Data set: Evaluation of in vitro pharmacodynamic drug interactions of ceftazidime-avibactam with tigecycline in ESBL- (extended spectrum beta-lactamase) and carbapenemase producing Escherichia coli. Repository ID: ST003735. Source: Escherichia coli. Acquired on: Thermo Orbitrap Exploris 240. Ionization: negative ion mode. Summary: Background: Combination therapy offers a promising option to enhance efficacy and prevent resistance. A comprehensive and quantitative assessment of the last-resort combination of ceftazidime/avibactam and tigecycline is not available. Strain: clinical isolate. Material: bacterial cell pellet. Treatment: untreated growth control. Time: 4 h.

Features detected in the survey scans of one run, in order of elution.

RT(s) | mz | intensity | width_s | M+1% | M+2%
949 | 191.0198 | 7.1e5 | 4 | 5 | -
949 | 134.8947 | 4.0e5 | 9 | - | -
949 | 205.0354 | 3.6e5 | 6 | 7 | -
949 | 236.9880 | 1.7e5 | 4 | - | -
949 | 722.1823 | 1.1e5 | 8 | 90 | -
950 | 273.8910 | 9.5e4 | 8 | 22 | -
951 | 83.0251 | 5.5e5 | 16 | - | -
951 | 134.8948 | 3.2e5 | 4 | - | -
952 | 61.0181 | 1.8e6 | 3 | - | -
953 | 61.0181 | 1.9e6 | 4 | - | -
953 | 165.0194 | 4.2e5 | 18 | - | -
953 | 657.8334 | 8.7e4 | 6 | 85 | -
955 | 141.0170 | 1.7e6 | 20 | - | -
955 | 247.9900 | 9.5e4 | 41 | - | -
957 | 165.0194 | 4.5e5 | 4 | - | -
957 | 319.0079 | 7.5e4 | 101 | - | -
958 | 73.0295 | 4.2e5 | 15 | - | -
959 | 194.9059 | 1.9e6 | 9 | - | -
959 | 61.0181 | 1.9e6 | 9 | - | -
960 | 655.1498 | 8.1e4 | 5 | 78 | -
960 | 678.4962 | 1.2e5 | 6 | 63 | -
962 | 87.0088 | 7.2e4 | 380 | - | -
962 | 89.0244 | 4.9e5 | 27 | 5 | -
962 | 320.0476 | 8.3e4 | 28 | - | -
963 | 61.0182 | 1.8e6 | 3 | - | -
963 | 121.0296 | 1.5e5 | 269 | - | -
963 | 338.8484 | 8.4e4 | 57 | 23 | -
964 | 355.9783 | 1.2e5 | 134 | - | -
964 | 172.9580 | 7.3e5 | 18 | - | -
965 | 194.9059 | 2.1e6 | 6 | - | -
965 | 61.0181 | 1.8e6 | 4 | - | -
965 | 278.0005 | 2.9e5 | 58 | - | -
966 | 61.0181 | 1.8e6 | 3 | - | -
966 | 165.0194 | 4.7e5 | 22 | - | -
967 | 61.0181 | 1.8e6 | 4 | - | -
968 | 89.0244 | 4.6e5 | 3 | - | -
968 | 209.9343 | 1.2e5 | 128 | - | -
969 | 719.4992 | 3.7e5 | 7 | 79 | -
969 | 220.9711 | 2.3e5 | 37 | - | -
969 | 665.4816 | 1.9e5 | 6 | 74 | -
969 | 222.9681 | 9.5e4 | 37 | - | -
969 | 773.5164 | 1.0e5 | 6 | 93 | -
969 | 293.0286 | 9.1e4 | 33 | - | -
970 | 89.0245 | 4.9e5 | 4 | - | -
971 | 208.9347 | 1.2e6 | 45 | - | -
971 | 172.9581 | 7.1e5 | 3 | - | -
971 | 210.9317 | 4.9e5 | 132 | - | -
972 | 250.9816 | 6.8e5 | 53 | 4 | 38
972 | 61.0182 | 1.9e6 | 6 | - | -
973 | 235.9537 | 2.6e5 | 157 | - | -
974 | 328.9591 | 1.2e5 | 122 | - | -
974 | 73.0295 | 4.0e5 | 13 | - | -
975 | 288.9090 | 2.5e5 | 127 | - | -
975 | 287.9116 | 8.7e4 | 125 | - | -
978 | 83.0251 | 6.5e5 | 17 | - | -
978 | 89.0245 | 4.7e5 | 7 | - | -
978 | 65.0146 | 3.3e5 | 35 | - | -
978 | 134.8948 | 3.1e5 | 25 | - | -
978 | 535.0844 | 2.3e5 | 21 | 39 | -
979 | 116.9286 | 7.4e5 | 95 | - | -
982 | 61.0181 | 1.9e6 | 9 | - | -
984 | 73.0295 | 4.0e5 | 4 | - | -
984 | 273.8832 | 1.8e5 | 100 | - | -
984 | 196.9026 | 1.0e5 | 69 | - | -
986 | 83.0251 | 6.5e5 | 4 | - | -
986 | 141.0170 | 1.4e6 | 4 | - | -
986 | 272.8833 | 8.3e5 | 145 | - | -
986 | 286.9120 | 5.8e5 | 130 | - | -
986 | 268.9015 | 7.5e4 | 123 | - | -
988 | 106.0411 | 5.8e5 | 8 | - | -
989 | 65.0145 | 4.1e5 | 18 | - | -
989 | 364.8897 | 9.2e4 | 121 | - | -
990 | 116.9286 | 8.1e5 | 12 | - | -
991 | 83.0251 | 7.4e5 | 5 | - | -
991 | 68.0142 | 2.0e5 | 61 | - | -
991 | 61.0181 | 1.8e6 | 8 | - | -
992 | 141.0170 | 1.3e6 | 6 | - | -
993 | 350.8610 | 1.5e5 | 103 | - | -
994 | 83.0251 | 6.3e5 | 7 | - | -
994 | 89.0245 | 4.4e5 | 3 | - | -
995 | 61.0181 | 1.7e6 | 4 | - | -
996 | 116.9286 | 8.5e5 | 4 | - | -
996 | 134.8947 | 2.6e5 | 6 | - | -
997 | 313.9311 | 4.2e5 | 143 | - | -
1000 | 61.0181 | 1.8e6 | 2 | - | -
1001 | 116.9287 | 8.6e5 | 11 | - | -
1002 | 61.0182 | 1.9e6 | 4 | - | -
1002 | 89.0245 | 4.6e5 | 4 | - | -
1003 | 141.0170 | 1.3e6 | 16 | - | -
1006 | 165.0195 | 2.7e5 | 69 | - | -
1009 | 116.9286 | 8.8e5 | 11 | - | -
1009 | 134.8948 | 2.4e5 | 7 | - | -
1010 | 61.0182 | 1.8e6 | 3 | - | -
1010 | 73.0295 | 4.2e5 | 9 | - | -
1010 | 391.9089 | 9.6e4 | 121 | - | -
1012 | 89.0245 | 4.7e5 | 10 | - | -
1012 | 154.9475 | 2.4e5 | 66 | - | -
1013 | 146.9661 | 1.6e5 | 63 | - | -
1014 | 65.0146 | 3.9e5 | 8 | - | -
1014 | 61.0181 | 1.9e6 | 10 | - | -
1016 | 68.0142 | 2.0e5 | 12 | - | -
1016 | 179.0383 | 1.9e5 | 51 | - | -
1016 | 83.0251 | 7.8e5 | 14 | - | -
1016 | 106.0412 | 6.4e5 | 9 | - | -
1016 | 73.0295 | 4.5e5 | 7 | - | -
1016 | 256.9612 | 8.1e4 | 124 | - | -
1017 | 141.0170 | 1.3e6 | 36 | - | -
1017 | 274.8802 | 7.2e4 | 68 | - | -
1022 | 73.0295 | 4.6e5 | 5 | - | -
1023 | 83.0251 | 8.3e5 | 7 | - | -
1024 | 314.9305 | 1.6e5 | 123 | - | -
1026 | 61.0181 | 1.8e6 | 7 | - | -
1026 | 89.0245 | 4.7e5 | 4 | - | -
1027 | 232.9791 | 7.6e4 | 108 | - | -
1029 | 73.0295 | 4.4e5 | 9 | - | -
1031 | 60.0173 | 2.2e6 | 3 | 2 | -
1031 | 174.9549 | 9.1e4 | 98 | - | -
1033 | 61.0182 | 1.7e6 | 3 | - | -
1034 | 60.0173 | 2.2e6 | 2 | - | -
1034 | 310.9022 | 7.2e4 | 111 | - | -
1037 | 61.0183 | 1.7e6 | 3 | - | -
1037 | 83.0251 | 6.7e5 | 2 | - | -
1038 | 89.0244 | 4.6e5 | 6 | - | -
1039 | 166.9839 | 2.3e5 | 171 | - | -
1040 | 173.9577 | 1.2e5 | 84 | - | -
1041 | 172.9580 | 1.2e6 | 78 | - | -
1042 | 61.0181 | 1.8e6 | 7 | - | -
1042 | 73.0295 | 4.4e5 | 11 | - | -
1044 | 83.0251 | 7.4e5 | 13 | - | -
1046 | 61.0181 | 1.8e6 | 3 | - | -
1048 | 155.0019 | 9.9e5 | 381 | - | -
1048 | 73.0295 | 4.2e5 | 6 | - | -
1050 | 116.9287 | 6.5e5 | 30 | - | -
1051 | 61.0183 | 1.8e6 | 4 | - | -
1051 | 73.0295 | 4.3e5 | 6 | - | -
1052 | 83.0251 | 1.0e6 | 18 | - | -
1052 | 106.0412 | 7.6e5 | 3 | 5 | -
1052 | 65.0146 | 6.1e5 | 34 | - | -
1052 | 68.0142 | 2.6e5 | 20 | - | -
1052 | 91.0302 | 1.7e5 | 95 | - | -
1052 | 145.0522 | 1.0e5 | 3 | - | -
1052 | 75.0088 | 1.0e5 | 549 | - | -
1052 | 124.0517 | 8.8e4 | 3 | - | -
1054 | 61.0181 | 1.8e6 | 5 | - | -
1054 | 89.0245 | 5.0e5 | 11 | - | -
1054 | 115.0402 | 7.6e4 | 366 | - | -
1054 | 73.0296 | 4.3e5 | 5 | - | -
1054 | 154.9475 | 2.6e5 | 55 | - | -
1057 | 61.0182 | 1.7e6 | 4 | - | -
1057 | 202.0291 | 7.4e4 | 49 | - | -
1058 | 61.0181 | 1.8e6 | 8 | - | -
1060 | 172.9580 | 1.2e6 | 26 | - | -
1060 | 73.0296 | 3.9e5 | 3 | - | -
1061 | 201.0256 | 1.1e6 | 52 | - | -
1061 | 203.0232 | 1.5e5 | 45 | 12 | -
1062 | 60.0173 | 2.2e6 | 2 | 3 | -
1062 | 89.0245 | 4.8e5 | 18 | - | -
1062 | 121.0296 | 1.3e5 | 98 | 10 | -
1063 | 173.9577 | 1.2e5 | 17 | - | -
1064 | 232.9248 | 4.0e5 | 132 | - | -
1065 | 61.0181 | 1.8e6 | 4 | - | -
1065 | 202.0264 | 1.4e5 | 44 | 20 | -
1066 | 73.0295 | 4.5e5 | 4 | - | -
1066 | 187.0100 | 1.2e5 | 48 | - | -
1069 | 96.9697 | 1.3e5 | 21 | - | -
1071 | 165.0195 | 2.0e5 | 17 | - | -
1072 | 65.0145 | 3.1e5 | 6 | - | -
1073 | 61.0183 | 1.8e6 | 2 | - | -
1074 | 83.0251 | 6.6e5 | 4 | - | -
1077 | 61.0181 | 1.9e6 | 8 | - | -
1077 | 83.0251 | 8.2e5 | 4 | - | -
1077 | 133.0144 | 2.6e5 | 6 | - | -
1078 | 60.0174 | 2.2e6 | 3 | - | -
1079 | 106.0412 | 1.0e6 | 13 | - | -
1079 | 68.0142 | 2.4e5 | 29 | - | -
1079 | 91.0302 | 1.9e5 | 14 | - | -
1080 | 65.0146 | 6.0e5 | 8 | - | -
1080 | 145.0522 | 9.1e4 | 5 | - | -
1081 | 146.9661 | 2.9e5 | 16 | - | -
1084 | 61.0181 | 1.8e6 | 6 | - | -
1084 | 116.9286 | 7.2e5 | 9 | - | -
1084 | 133.0144 | 1.8e5 | 14 | - | -
1085 | 65.0146 | 5.4e5 | 9 | - | -
1088 | 179.0383 | 1.9e5 | 37 | - | -
1088 | 145.0521 | 9.4e4 | 8 | - | -
1092 | 65.0146 | 6.8e5 | 2 | - | -
1092 | 107.0364 | 1.5e5 | 3 | - | -
1094 | 73.0296 | 4.9e5 | 9 | - | -
1095 | 106.0411 | 7.8e5 | 3 | - | -
1096 | 83.0251 | 7.5e5 | 5 | - | -
1096 | 65.0146 | 5.1e5 | 3 | - | -
1097 | 61.0181 | 1.9e6 | 5 | - | -
1097 | 65.0146 | 5.2e5 | 2 | - | -
1099 | 121.0296 | 8.6e4 | 9 | - | -
1099 | 65.0146 | 6.6e5 | 4 | - | -
1099 | 132.8680 | 3.8e5 | 24 | - | -
1100 | 106.0411 | 1.6e6 | 4 | - | -
1100 | 68.0142 | 3.6e5 | 21 | - | -
1101 | 167.8368 | 7.6e5 | 3 | - | -
1101 | 116.9286 | 8.8e5 | 6 | - | -
1101 | 136.8633 | 8.9e4 | 16 | - | -
1103 | 106.0411 | 1.4e6 | 2 | - | -
1103 | 73.0295 | 5.5e5 | 7 | - | -
1103 | 61.0181 | 2.0e6 | 5 | - | -
1104 | 116.9287 | 9.4e5 | 11 | - | -
1104 | 83.0251 | 1.3e6 | 6 | - | -
1105 | 65.0146 | 9.8e5 | 4 | - | -
1105 | 131.0365 | 1.1e5 | 4 | - | -
1106 | 91.0302 | 3.6e5 | 19 | 5 | -
1106 | 145.0521 | 2.2e5 | 4 | - | -
1106 | 136.8634 | 8.7e4 | 6 | - | -
1106 | 61.0181 | 2.0e6 | 6 | - | -
1107 | 73.0296 | 5.6e5 | 6 | - | -
1109 | 167.8368 | 8.6e5 | 3 | - | -
1110 | 61.0182 | 1.9e6 | 3 | - | -
1110 | 172.9581 | 5.4e5 | 21 | - | -
1110 | 68.0142 | 5.2e5 | 9 | - | -
1111 | 167.8369 | 8.9e5 | 3 | - | -
1113 | 106.0411 | 2.2e6 | 9 | - | -
1113 | 61.0181 | 2.0e6 | 6 | - | -
1114 | 167.8369 | 9.6e5 | 6 | - | -
1115 | 132.8680 | 4.2e5 | 17 | - | -
1116 | 73.0295 | 5.9e5 | 8 | - | -
1116 | 192.9115 | 2.9e5 | 53 | - | -
1117 | 61.0181 | 2.0e6 | 4 | - | -
1118 | 116.9287 | 9.7e5 | 60 | - | -
1118 | 61.0182 | 2.0e6 | 3 | - | -
1119 | 61.0182 | 1.9e6 | 3 | - | -
1119 | 171.8319 | 3.7e5 | 55 | - | -
1119 | 134.8948 | 3.1e5 | 52 | - | -
1119 | 136.8634 | 1.0e5 | 12 | - | -
1119 | 167.8369 | 9.4e5 | 4 | - | -
1120 | 61.0181 | 2.2e6 | 6 | - | -
1120 | 196.9028 | 1.3e5 | 50 | - | -
1121 | 131.0365 | 1.2e5 | 4 | - | -
1121 | 83.0251 | 1.3e6 | 8 | - | -
1121 | 65.0146 | 1.2e6 | 14 | - | -
1122 | 68.0142 | 3.2e5 | 3 | - | -
1122 | 66.0098 | 1.1e5 | 4 | - | -
1122 | 90.0098 | 8.0e4 | 3 | - | -
1123 | 179.0383 | 2.1e5 | 37 | - | -
1124 | 60.0174 | 1.0e5 | 3 | - | -
1125 | 167.8369 | 9.2e5 | 8 | - | -
1125 | 136.8633 | 9.4e4 | 5 | - | -
1126 | 61.0181 | 2.0e6 | 9 | - | -
1127 | 73.0296 | 6.3e5 | 11 | - | -
1127 | 85.9997 | 1.2e5 | 64 | - | -
1130 | 68.0142 | 4.5e5 | 12 | - | -
1131 | 65.0146 | 1.9e6 | 4 | - | -
1131 | 73.0296 | 6.3e5 | 5 | - | -
1131 | 123.0565 | 2.6e5 | 3 | - | -
1131 | 149.0470 | 1.1e5 | 3 | - | -
1133 | 65.0146 | 1.4e6 | 3 | - | -
1136 | 61.0182 | 1.9e6 | 8 | - | -
1137 | 73.0295 | 6.5e5 | 5 | - | -
1137 | 136.8634 | 1.1e5 | 18 | - | -
1138 | 134.8948 | 3.5e5 | 16 | - | -
1139 | 83.0251 | 2.2e6 | 2 | - | -
1139 | 109.0408 | 1.1e6 | 5 | - | -
1139 | 91.0302 | 8.5e5 | 5 | - | -
1139 | 107.0364 | 8.3e5 | 4 | - | -
1139 | 145.0521 | 6.2e5 | 4 | - | -
1139 | 132.0568 | 5.4e5 | 4 | - | -
1139 | 124.0517 | 5.3e5 | 4 | - | -
1139 | 130.0412 | 4.5e5 | 4 | 7 | -
1139 | 120.0568 | 4.0e5 | 4 | 7 | -
1139 | 131.0364 | 3.1e5 | 4 | - | -
1139 | 133.0521 | 2.9e5 | 5 | - | -
1139 | 148.0518 | 2.8e5 | 4 | - | -
1139 | 136.0518 | 2.7e5 | 6 | - | -
1139 | 105.0459 | 2.6e5 | 6 | - | -
1139 | 122.0361 | 2.3e5 | 4 | - | -
1139 | 66.0098 | 1.9e5 | 7 | - | -
1139 | 147.0678 | 1.8e5 | 4 | - | -
1139 | 150.0674 | 1.8e5 | 7 | - | -
1139 | 189.0783 | 1.7e5 | 4 | - | -
1139 | 116.0255 | 1.7e5 | 6 | - | -
1139 | 144.0568 | 1.6e5 | 4 | - | -
1139 | 138.0674 | 1.6e5 | 4 | - | -
1139 | 134.0725 | 1.4e5 | 4 | - | -
1139 | 107.0252 | 1.4e5 | 7 | - | -
1139 | 108.0205 | 1.4e5 | 7 | - | -
1139 | 202.0736 | 1.3e5 | 17 | - | -
1139 | 104.0255 | 1.3e5 | 4 | - | -
1139 | 187.0627 | 1.3e5 | 4 | - | -
1139 | 81.0459 | 1.2e5 | 4 | - | -
1139 | 96.0568 | 1.1e5 | 4 | - | -
1139 | 146.0725 | 1.1e5 | 4 | - | -
1139 | 214.0736 | 9.9e4 | 17 | - | -
1139 | 223.0739 | 7.6e4 | 17 | - | -
1141 | 61.0182 | 2.0e6 | 4 | - | -
1141 | 90.0098 | 1.9e5 | 7 | - | -
1142 | 167.8369 | 9.8e5 | 43 | - | -
1143 | 145.0521 | 8.0e5 | 2 | - | -
1143 | 68.0142 | 7.0e5 | 12 | - | -
1143 | 124.0517 | 5.9e5 | 3 | - | -
1143 | 130.0412 | 5.3e5 | 2 | - | -
1143 | 66.0098 | 3.2e5 | 2 | - | -
1143 | 90.0098 | 2.8e5 | 2 | - | -
1143 | 116.0255 | 2.3e5 | 2 | - | -
1143 | 183.0678 | 1.7e5 | 4 | - | -
1144 | 212.0943 | 1.4e5 | 8 | - | -
1144 | 228.0892 | 1.1e5 | 11 | - | -
1144 | 255.1001 | 7.5e4 | 9 | - | -
1145 | 61.0182 | 2.0e6 | 3 | - | -
1148 | 136.8633 | 1.1e5 | 7 | - | -
1149 | 61.0181 | 2.1e6 | 4 | - | -
1151 | 171.0678 | 6.6e5 | 12 | - | -
1151 | 198.0786 | 3.1e5 | 9 | - | -
1151 | 172.0630 | 2.8e5 | 9 | - | -
1151 | 213.0896 | 2.7e5 | 4 | - | -
1151 | 173.0834 | 2.4e5 | 12 | - | -
1151 | 225.0896 | 2.4e5 | 9 | - | -
1151 | 210.0786 | 2.2e5 | 4 | - | -
1151 | 185.0835 | 1.7e5 | 9 | - | -
1151 | 190.0736 | 1.6e5 | 9 | - | -
1151 | 184.0630 | 1.6e5 | 4 | - | -
1151 | 216.0892 | 1.5e5 | 12 | - | -
1151 | 237.0895 | 1.5e5 | 4 | - | -
1151 | 239.1053 | 1.3e5 | 4 | - | -
1151 | 188.0943 | 1.3e5 | 4 | - | -
1151 | 196.0630 | 1.2e5 | 6 | - | -
1151 | 252.1004 | 1.1e5 | 4 | - | -
1151 | 169.0521 | 1.1e5 | 4 | - | -
1151 | 211.0739 | 1.1e5 | 4 | - | -
1151 | 156.0569 | 1.0e5 | 4 | - | -
1151 | 251.1052 | 9.6e4 | 4 | - | -
1151 | 227.1053 | 9.4e4 | 6 | - | -
1151 | 224.0943 | 9.2e4 | 8 | - | -
1151 | 201.0783 | 8.5e4 | 17 | - | -
1151 | 182.0475 | 8.3e4 | 4 | - | -
1151 | 158.0725 | 8.0e4 | 17 | - | -
1151 | 197.0833 | 7.7e4 | 5 | - | -
1152 | 61.0181 | 2.0e6 | 3 | - | -
1152 | 90.0098 | 2.3e5 | 4 | - | -
1152 | 137.0358 | 9.0e4 | 6 | - | -
1152 | 163.9084 | 8.2e4 | 6 | - | -
1154 | 61.0183 | 2.0e6 | 4 | - | -
1155 | 61.0181 | 2.2e6 | 8 | - | -
1155 | 136.8633 | 1.1e5 | 7 | - | -
1157 | 188.0943 | 9.3e4 | 5 | - | -
1157 | 158.0474 | 8.7e4 | 14 | - | -
1157 | 108.0568 | 1.9e5 | 4 | - | -
1158 | 109.0408 | 1.6e6 | 6 | - | -
1158 | 145.0521 | 1.0e6 | 4 | - | -
1158 | 132.0568 | 9.5e5 | 5 | - | -
1158 | 131.0364 | 5.4e5 | 4 | - | -
1158 | 105.0459 | 4.4e5 | 4 | - | -
1158 | 147.0678 | 3.3e5 | 4 | - | -
1158 | 150.0674 | 3.1e5 | 4 | - | -
1158 | 104.0256 | 1.8e5 | 6 | - | -
1158 | 146.0725 | 1.7e5 | 5 | - | -
1158 | 81.0459 | 1.7e5 | 5 | - | -
1158 | 107.0381 | 1.3e5 | 5 | - | -
1158 | 142.0412 | 9.9e4 | 5 | - | -
1158 | 134.0599 | 8.5e4 | 9 | - | -
1158 | 135.0678 | 7.4e4 | 4 | - | -
1158 | 143.0365 | 7.2e4 | 4 | - | -
1161 | 73.0295 | 7.4e5 | 6 | - | -
1161 | 136.8633 | 9.6e4 | 4 | - | -
1162 | 61.0181 | 2.0e6 | 4 | - | -
1164 | 171.8320 | 3.9e5 | 33 | - | -
1166 | 90.0099 | 1.4e5 | 2 | - | -
1166 | 61.0181 | 2.2e6 | 13 | - | -
1167 | 198.0787 | 3.3e5 | 5 | - | -
1167 | 213.0896 | 2.8e5 | 4 | - | -
1167 | 210.0787 | 1.8e5 | 5 | - | -
1167 | 237.0896 | 1.3e5 | 5 | - | -
1167 | 211.0740 | 1.3e5 | 6 | - | -
1167 | 227.1052 | 1.1e5 | 4 | - | -
1167 | 223.0739 | 9.6e4 | 6 | - | -
1167 | 224.0944 | 8.6e4 | 4 | - | -
1167 | 255.1001 | 7.6e4 | 6 | - | -
1169 | 91.0302 | 1.7e6 | 2 | 4 | -
1169 | 107.0364 | 1.4e6 | 3 | - | -
1169 | 132.0568 | 1.1e6 | 2 | - | -
1169 | 130.0412 | 8.8e5 | 2 | - | -
1169 | 131.0364 | 7.4e5 | 2 | - | -
1169 | 120.0568 | 6.8e5 | 2 | - | -
1169 | 133.0521 | 6.0e5 | 2 | - | -
1169 | 118.0412 | 5.8e5 | 2 | - | -
1169 | 82.0299 | 5.1e5 | 2 | - | -
1169 | 159.0678 | 5.0e5 | 5 | - | -
1169 | 105.0459 | 5.0e5 | 2 | - | -
1169 | 66.0098 | 4.5e5 | 2 | - | -
1169 | 65.9986 | 4.5e5 | 2 | - | -
1169 | 123.0565 | 4.4e5 | 3 | - | -
1169 | 148.0518 | 4.3e5 | 5 | - | -
1169 | 147.0678 | 4.0e5 | 2 | - | -
1169 | 90.0098 | 3.8e5 | 2 | - | -
1169 | 144.0569 | 2.8e5 | 2 | - | -
1169 | 116.0255 | 2.7e5 | 2 | - | -
1169 | 104.0256 | 2.6e5 | 2 | - | -
1169 | 96.0568 | 2.3e5 | 2 | - | -
1169 | 146.0725 | 2.0e5 | 2 | - | -
1169 | 108.0204 | 1.9e5 | 2 | - | -
1169 | 117.0208 | 1.2e5 | 3 | - | -
1169 | 155.0365 | 9.6e4 | 2 | - | -
1169 | 143.0365 | 9.4e4 | 5 | - | -
1169 | 110.0442 | 8.9e4 | 3 | - | -
